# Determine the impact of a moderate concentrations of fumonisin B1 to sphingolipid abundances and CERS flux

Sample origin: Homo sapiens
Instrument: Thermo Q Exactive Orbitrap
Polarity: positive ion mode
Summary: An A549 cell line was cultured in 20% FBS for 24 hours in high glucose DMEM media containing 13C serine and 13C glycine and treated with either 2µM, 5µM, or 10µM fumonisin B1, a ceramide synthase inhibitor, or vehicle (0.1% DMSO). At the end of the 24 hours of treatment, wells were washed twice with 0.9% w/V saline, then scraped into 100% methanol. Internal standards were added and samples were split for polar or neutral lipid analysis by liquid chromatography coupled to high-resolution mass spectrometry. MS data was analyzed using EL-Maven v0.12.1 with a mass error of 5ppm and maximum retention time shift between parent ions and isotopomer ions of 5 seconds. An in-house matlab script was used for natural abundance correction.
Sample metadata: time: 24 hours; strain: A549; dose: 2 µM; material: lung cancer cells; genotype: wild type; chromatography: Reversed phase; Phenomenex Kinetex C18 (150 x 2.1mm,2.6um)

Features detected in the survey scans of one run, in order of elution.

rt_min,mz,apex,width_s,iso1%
7.11,313.274,1.9e5,9,19
7.11,400.342,2.3e5,5,21
7.12,526.294,3.6e5,5,34
7.12,285.243,2.2e5,16,-
7.13,402.358,5.0e5,8,25
7.13,269.248,4.2e5,14,-
7.13,524.276,3.2e5,5,28
7.13,379.321,1.6e5,8,28
7.15,496.340,1.1e6,5,24
7.15,393.181,2.0e5,6,21
7.16,308.343,1.6e5,6,-
7.17,424.364,1.1e6,5,23
7.17,614.485,3.8e5,6,33
7.17,330.246,2.4e5,5,19
7.17,480.158,1.7e5,5,30
7.18,331.331,4.0e5,7,15
7.18,463.131,2.0e5,5,23
7.18,302.306,1.7e5,6,-
7.18,304.312,4.7e5,6,18
7.18,258.279,4.0e5,7,19
7.21,390.170,1.1e6,5,25
7.21,372.160,4.4e5,5,24
7.21,228.232,2.6e5,7,18
7.21,469.387,1.8e5,6,21
7.21,412.152,1.6e5,4,26
7.24,570.458,5.3e5,6,25
7.25,380.337,1.6e6,5,-
7.25,363.311,4.6e5,5,19
7.25,399.358,3.1e5,5,23
7.25,385.293,2.1e5,5,19
7.26,381.337,8.4e5,6,19
7.26,398.363,4.1e5,6,23
7.27,351.172,1.6e5,6,26
7.28,570.356,3.2e5,5,35
7.31,360.362,3.2e5,7,21
7.31,321.174,3.0e5,181,-
7.31,416.337,2.0e5,7,23
7.31,651.324,4.1e5,5,55
7.31,333.300,1.7e5,35,19
7.32,526.432,5.4e5,7,31
7.33,518.322,1.2e6,5,25
7.33,353.130,1.1e6,5,24
7.33,646.368,4.8e5,4,49
7.33,360.232,2.8e5,6,24
7.33,297.164,1.8e5,5,-
7.34,346.274,2.9e5,5,26
7.35,526.314,1.8e5,4,35
7.35,383.316,1.5e5,10,30
7.36,336.311,1.8e6,5,22
7.36,319.284,1.3e6,5,18
7.36,522.356,9.0e5,5,25
7.36,341.266,3.5e5,5,18
7.36,327.326,1.7e5,6,20
7.36,400.342,1.7e5,8,22
7.37,383.352,6.6e5,6,24
7.37,365.342,3.1e5,6,27
7.37,529.324,2.8e5,5,25
7.37,546.356,2.2e5,5,33
7.38,400.379,2.7e5,5,25
7.38,346.180,2.6e5,5,24
7.38,289.274,1.6e5,22,17
7.38,405.334,3.6e5,6,26
7.39,397.368,1.9e5,5,25
7.40,482.406,5.1e5,7,25
7.40,242.284,2.3e5,7,16
7.41,454.293,3.7e5,5,21
7.42,321.206,1.9e5,4,20
7.45,480.309,3.2e5,5,24
7.45,292.285,1.3e6,5,18
7.45,297.240,6.4e5,5,14
7.45,350.327,2.4e5,21,17
7.49,438.379,3.7e5,14,19
7.50,492.324,1.7e6,5,32
7.50,475.298,8.2e5,5,31
7.50,497.280,2.1e5,5,30
7.52,329.190,2.7e5,5,26
7.53,283.263,3.0e5,18,-
7.53,299.258,2.3e5,20,20
7.54,544.338,5.3e5,5,26
7.54,253.214,3.5e5,5,13
7.55,515.388,6.3e5,5,30
7.57,379.238,1.2e6,5,24
7.57,250.086,3.2e5,5,17
7.57,303.232,1.6e5,7,19
7.58,255.232,5.0e5,5,18
7.58,453.394,2.2e5,8,27
7.58,237.221,1.5e5,6,16
7.59,716.553,1.5e5,5,35
7.62,480.309,8.7e5,5,26
7.62,269.190,2.0e5,6,19
7.63,420.332,1.1e6,5,23
7.63,425.288,1.5e5,5,24
7.64,473.341,4.2e5,5,22
7.65,672.527,2.0e5,6,41
7.68,269.248,6.4e5,5,17
7.68,439.379,2.1e5,7,-
7.69,325.159,2.2e5,5,25
7.70,502.317,6.3e5,5,28
7.70,485.290,2.0e5,5,35
7.71,320.171,1.7e6,261,-
7.71,620.383,4.8e5,5,29
7.71,456.405,3.9e5,7,25
7.71,628.500,3.1e5,5,-
7.71,394.353,3.0e5,16,-
7.71,602.372,2.6e5,5,31
7.71,637.409,1.5e5,5,30
7.71,461.361,1.5e5,7,27
7.72,378.207,6.0e5,5,27
7.72,642.365,2.7e5,5,29
7.72,545.362,1.3e6,5,26
7.72,480.345,2.1e5,7,28
7.72,507.273,2.0e5,4,35
7.72,383.162,1.7e5,4,22
7.74,301.212,1.5e6,6,16
7.74,510.357,4.7e5,5,27
7.74,532.338,4.1e5,4,23
7.74,567.344,3.8e5,5,25
7.74,504.343,3.6e5,4,23
7.74,514.382,3.4e5,5,-
7.74,553.343,3.1e5,4,-
7.74,536.363,2.6e5,4,-
7.74,279.229,1.9e5,4,-
7.74,502.327,1.9e5,4,26
7.75,557.452,3.4e5,5,37
7.75,482.361,3.3e5,5,25
7.77,477.392,3.9e5,5,30
7.77,330.337,2.0e5,5,18
7.79,584.474,3.2e5,6,29
7.81,495.322,6.9e5,6,21
7.81,517.304,2.1e5,6,23
7.83,532.367,1.2e6,5,25
7.83,554.348,3.5e5,5,27
7.83,549.393,1.9e5,4,26
7.83,472.334,1.7e5,5,-
7.84,438.299,6.4e5,5,22
7.84,346.217,4.7e5,5,24
7.84,514.356,3.0e5,5,21
7.87,271.206,1.0e6,9,20
7.87,540.448,4.1e5,5,28
7.87,351.326,2.4e5,6,24
7.88,272.259,4.0e5,5,17
7.88,255.232,3.9e5,5,17
7.92,554.177,5.0e5,5,40
7.92,371.102,1.5e5,6,22
7.93,430.390,6.1e5,11,24
7.93,335.222,3.0e5,6,21
7.93,305.248,1.9e5,8,22
7.94,285.243,1.9e5,5,19
7.97,353.342,1.3e6,5,25
7.97,370.368,7.0e5,5,24
7.97,496.422,4.5e5,7,26
7.98,297.279,5.6e5,4,18
8.02,637.309,1.0e6,4,-
8.02,730.571,3.9e5,4,34
8.02,654.335,3.9e5,4,33
8.02,525.376,3.7e5,7,14
8.02,546.356,3.3e5,4,-
8.02,428.375,1.8e5,9,-
8.04,464.315,2.5e5,5,26
8.05,452.396,6.3e5,5,23
8.05,435.369,2.2e5,5,24
8.08,686.544,5.5e5,5,34
8.08,421.369,2.5e5,7,26
8.08,684.398,2.4e5,15,-
8.11,427.390,2.5e5,6,25
8.12,324.327,1.6e5,5,-
8.12,449.373,1.5e5,5,29
8.15,642.516,6.4e5,5,39
8.15,486.321,4.4e5,5,29
8.16,408.369,5.8e5,5,20
8.16,391.342,3.1e5,5,25
8.16,920.690,2.1e5,5,42
8.16,413.324,2.0e5,5,25
8.16,604.313,4.9e5,5,26
8.17,487.280,6.0e5,5,24
8.17,506.362,3.1e5,4,23
8.18,562.328,6.5e5,5,30
8.20,423.384,5.2e5,8,28
8.20,405.373,3.7e5,7,-
8.20,440.411,3.3e5,7,28
8.20,445.366,1.9e5,9,28
8.20,631.332,1.6e5,6,-
8.21,490.460,3.2e5,6,34
8.21,876.664,2.3e5,5,52
8.22,598.490,6.9e5,5,34
8.23,341.306,2.1e5,6,22
8.24,536.318,7.4e5,5,23
8.24,553.345,1.7e5,5,29
8.25,482.325,1.2e6,5,25
8.25,484.332,5.2e5,5,19
8.25,504.307,3.6e5,5,30
8.25,526.289,2.2e5,5,29
8.25,506.314,1.5e5,5,19
8.26,447.382,1.3e6,5,24
8.26,425.400,5.0e5,5,29
8.26,442.427,2.9e5,5,27
8.26,407.389,2.6e5,6,34
8.26,680.451,1.6e5,4,37
8.27,364.343,4.9e5,5,17
8.27,347.316,2.8e5,5,22
